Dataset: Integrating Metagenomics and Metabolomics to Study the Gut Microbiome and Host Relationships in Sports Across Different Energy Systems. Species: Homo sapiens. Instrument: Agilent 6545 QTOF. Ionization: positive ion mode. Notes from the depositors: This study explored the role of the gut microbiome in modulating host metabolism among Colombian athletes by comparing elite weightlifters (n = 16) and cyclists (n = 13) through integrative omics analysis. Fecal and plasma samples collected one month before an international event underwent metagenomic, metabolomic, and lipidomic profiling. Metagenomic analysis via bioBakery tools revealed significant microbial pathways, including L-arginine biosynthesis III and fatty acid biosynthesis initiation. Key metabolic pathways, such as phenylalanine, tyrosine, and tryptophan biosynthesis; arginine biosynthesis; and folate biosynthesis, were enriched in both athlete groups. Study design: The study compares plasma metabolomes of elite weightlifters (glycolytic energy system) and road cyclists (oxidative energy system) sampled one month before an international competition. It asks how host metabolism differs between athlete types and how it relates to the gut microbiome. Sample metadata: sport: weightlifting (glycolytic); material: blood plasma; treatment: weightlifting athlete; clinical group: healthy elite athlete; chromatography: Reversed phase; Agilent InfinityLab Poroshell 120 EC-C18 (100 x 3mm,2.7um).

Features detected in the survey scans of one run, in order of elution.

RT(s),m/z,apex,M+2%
462,919.786,2.9e3,-
462,266.249,2.0e3,-
462,70.942,1.8e3,-
462,414.300,1.2e3,-
466,482.295,3.8e3,-
466,554.223,1.3e3,-
467,328.249,7.8e3,-
467,132.102,1.2e3,-
468,177.128,3.5e3,-
468,360.276,1.7e3,-
469,149.024,1.9e3,-
469,585.271,1.9e3,-
469,340.249,1.4e3,-
470,128.951,1.5e3,-
470,98.951,1.2e3,-
472,257.175,5.1e3,-
472,275.201,4.6e3,-
472,198.186,4.2e3,-
472,233.190,3.1e3,-
472,249.221,2.2e3,-
473,360.276,1.9e3,-
476,79.007,1.2e3,-
476,243.006,1.1e3,-
477,77.941,1.7e3,-
477,195.121,1.2e3,-
477,347.221,1.2e3,-
479,465.321,5.7e3,-
479,512.335,3.7e3,-
479,207.101,1.4e3,-
480,500.303,6.6e3,-
480,107.049,6.4e3,-
480,334.122,4.2e3,-
480,318.078,3.1e3,-
480,384.274,2.9e3,-
480,482.294,2.9e3,-
480,295.062,2.3e3,-
480,147.081,1.7e3,-
480,487.228,1.7e3,-
481,95.086,2.1e3,-
481,205.122,1.6e3,-
